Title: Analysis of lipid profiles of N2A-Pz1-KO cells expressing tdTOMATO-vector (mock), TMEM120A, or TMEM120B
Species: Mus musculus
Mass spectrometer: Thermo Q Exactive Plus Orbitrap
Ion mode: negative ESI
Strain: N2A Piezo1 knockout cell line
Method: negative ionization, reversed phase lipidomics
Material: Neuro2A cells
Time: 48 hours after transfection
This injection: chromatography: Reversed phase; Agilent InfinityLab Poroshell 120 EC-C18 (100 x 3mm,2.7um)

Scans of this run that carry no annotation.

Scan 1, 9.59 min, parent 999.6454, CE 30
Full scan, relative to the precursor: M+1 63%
281.2486 100
478.2938 36

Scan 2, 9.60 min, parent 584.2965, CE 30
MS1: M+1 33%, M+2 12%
61.9883 10
78.9592 5
97.0318 7
196.0386 6
305.2485 100
356.8663 4
502.2934 20

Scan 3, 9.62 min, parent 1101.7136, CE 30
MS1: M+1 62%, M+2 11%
224.0697 5
281.2486 100
506.3250 73

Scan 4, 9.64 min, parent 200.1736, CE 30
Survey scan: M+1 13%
59.0137 1
97.0270 1
97.0335 1
200.1739 100

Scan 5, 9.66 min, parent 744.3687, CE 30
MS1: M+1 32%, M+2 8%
59.0137 43
97.0295 31
141.0170 100
152.9953 4
223.0201 5
241.0116 6
284.2680 6
431.9868 4

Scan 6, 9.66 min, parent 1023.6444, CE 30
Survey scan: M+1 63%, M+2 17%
97.0288 5
196.0384 7
281.2489 6
305.2488 100
502.2933 82

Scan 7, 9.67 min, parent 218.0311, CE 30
59.0137 2
87.0067 2
97.0282 2
97.0338 1
110.0563 1
158.0120 3
200.0210 2
218.0312 100

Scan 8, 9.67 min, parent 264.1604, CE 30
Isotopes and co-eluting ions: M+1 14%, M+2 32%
97.0321 6
132.0128 1
201.1593 3
264.1604 100

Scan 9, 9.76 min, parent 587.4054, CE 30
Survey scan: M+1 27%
59.0138 9
224.0691 8
288.2927 100
513.3680 22

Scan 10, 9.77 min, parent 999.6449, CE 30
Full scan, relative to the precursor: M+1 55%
196.0381 7
281.2486 100
478.2938 62

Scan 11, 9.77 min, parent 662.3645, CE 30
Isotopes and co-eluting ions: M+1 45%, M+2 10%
59.0137 93
97.0319 10
141.0170 100
281.2497 6

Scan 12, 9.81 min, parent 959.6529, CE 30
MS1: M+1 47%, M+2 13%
196.0388 6
281.2486 100
282.2523 11
478.2940 57
479.2963 6
480.3004 5

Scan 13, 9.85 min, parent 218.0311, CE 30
59.0136 2
86.0103 2
87.0065 3
97.0305 2
130.0164 1
158.0120 2
163.1612 1
200.0210 2
218.0313 100

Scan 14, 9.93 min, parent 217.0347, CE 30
59.0137 86
97.0302 4
174.9925 34
217.0348 100

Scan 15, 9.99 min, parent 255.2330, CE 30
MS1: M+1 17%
58.0053 1
97.0288 3
121.0296 1
129.0556 2
169.1741 1
255.2331 100

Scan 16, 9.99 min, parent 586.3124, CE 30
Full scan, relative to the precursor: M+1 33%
78.9592 5
307.2318 8
307.2643 100
395.6630 5
486.2987 5
504.3099 9
579.0273 5

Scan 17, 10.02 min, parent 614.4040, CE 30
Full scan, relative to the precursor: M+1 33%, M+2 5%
59.0137 20
78.9591 48
93.0347 5
97.0318 10
168.0432 43
329.9969 5
451.2826 10
540.3665 100

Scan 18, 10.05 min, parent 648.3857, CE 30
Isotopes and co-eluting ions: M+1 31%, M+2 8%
59.0137 91
67.9947 6
93.8917 6
141.0170 100
253.7986 7
307.2656 16
421.8688 8
565.6958 8

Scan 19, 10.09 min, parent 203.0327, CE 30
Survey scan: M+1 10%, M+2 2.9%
59.0139 6
121.0296 100
203.0349 8

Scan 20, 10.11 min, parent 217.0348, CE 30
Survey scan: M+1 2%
59.0137 69
97.0285 6
121.0296 4
174.9927 27
217.0346 100

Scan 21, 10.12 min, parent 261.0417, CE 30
72.0943 22
97.0277 6
97.0337 4
121.0296 15
129.0207 27
130.0172 100
131.0137 35
217.0346 29
218.0318 14
243.0310 18
261.0430 38

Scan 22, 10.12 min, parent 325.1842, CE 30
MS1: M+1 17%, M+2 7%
71.9283 2
97.0299 9
183.0120 4
201.1212 3
201.1380 2
325.1847 100

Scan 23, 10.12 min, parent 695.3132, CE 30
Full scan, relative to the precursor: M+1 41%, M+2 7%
59.0137 100
97.0315 9
606.3183 4
636.7022 4
695.3160 41

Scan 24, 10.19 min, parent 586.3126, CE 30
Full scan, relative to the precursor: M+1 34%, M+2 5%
196.0383 9
307.2643 100
307.3002 5
504.3105 21

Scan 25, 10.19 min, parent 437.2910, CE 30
59.0137 100
78.9592 10
152.9961 44

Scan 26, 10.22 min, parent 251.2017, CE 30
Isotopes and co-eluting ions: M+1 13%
97.0273 4
134.9876 27
233.1914 2
251.2018 100

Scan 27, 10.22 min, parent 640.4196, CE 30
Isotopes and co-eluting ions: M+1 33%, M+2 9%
59.0139 26
78.9590 100
81.0502 16
97.0311 33
138.1130 16
168.0435 64
566.3810 83

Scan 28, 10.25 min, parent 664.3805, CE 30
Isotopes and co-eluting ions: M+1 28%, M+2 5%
59.0137 89
97.0320 4
141.0171 100
283.2652 8

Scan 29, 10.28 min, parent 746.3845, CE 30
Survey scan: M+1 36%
59.0137 50
97.0295 8
111.0725 4
141.0170 100
223.0206 8
283.2640 4

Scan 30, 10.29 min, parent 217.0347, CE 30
59.0137 55
97.0312 2
174.9925 21
199.0219 2
217.0348 100

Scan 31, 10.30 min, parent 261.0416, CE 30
97.0327 4
121.0296 21
129.0211 32
130.0172 100
131.0134 30
217.0343 28
218.0315 13
243.0315 21
261.0417 49

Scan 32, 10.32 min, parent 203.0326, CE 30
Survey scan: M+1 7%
59.0137 7
121.0296 100
203.0347 9

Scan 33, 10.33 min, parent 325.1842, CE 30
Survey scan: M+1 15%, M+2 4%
97.0298 5
198.0484 2
325.1843 100

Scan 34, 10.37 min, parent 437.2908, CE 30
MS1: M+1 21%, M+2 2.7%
59.0138 100
78.9592 15
97.0268 13
97.0332 20
152.9958 93
171.0070 9
404.2454 8

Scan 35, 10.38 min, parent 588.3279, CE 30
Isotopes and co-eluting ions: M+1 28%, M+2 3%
309.2441 5
309.2800 100
506.3263 11

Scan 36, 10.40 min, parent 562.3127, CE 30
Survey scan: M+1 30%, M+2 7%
97.0306 10
196.0386 9
283.2641 100
480.3098 38

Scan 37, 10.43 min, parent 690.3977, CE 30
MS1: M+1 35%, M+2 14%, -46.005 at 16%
59.0138 91
78.0662 6
97.0284 10
141.0170 100
194.0346 6
537.2421 6
651.6647 7

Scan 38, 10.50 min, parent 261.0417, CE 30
72.9990 9
121.0295 13
129.0209 26
130.0172 100
131.0137 32
217.0348 24
218.0314 13
243.0298 16
261.0420 52

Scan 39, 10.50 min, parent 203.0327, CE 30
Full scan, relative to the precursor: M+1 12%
59.0138 6
121.0295 100
203.0351 6

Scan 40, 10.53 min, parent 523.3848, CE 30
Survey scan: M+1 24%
59.0138 100
89.0192 16
94.9396 16
97.0316 24
101.9036 16
110.0301 14
275.9579 19
287.9688 18
334.0656 19
354.9030 17
359.2216 20
463.3602 28
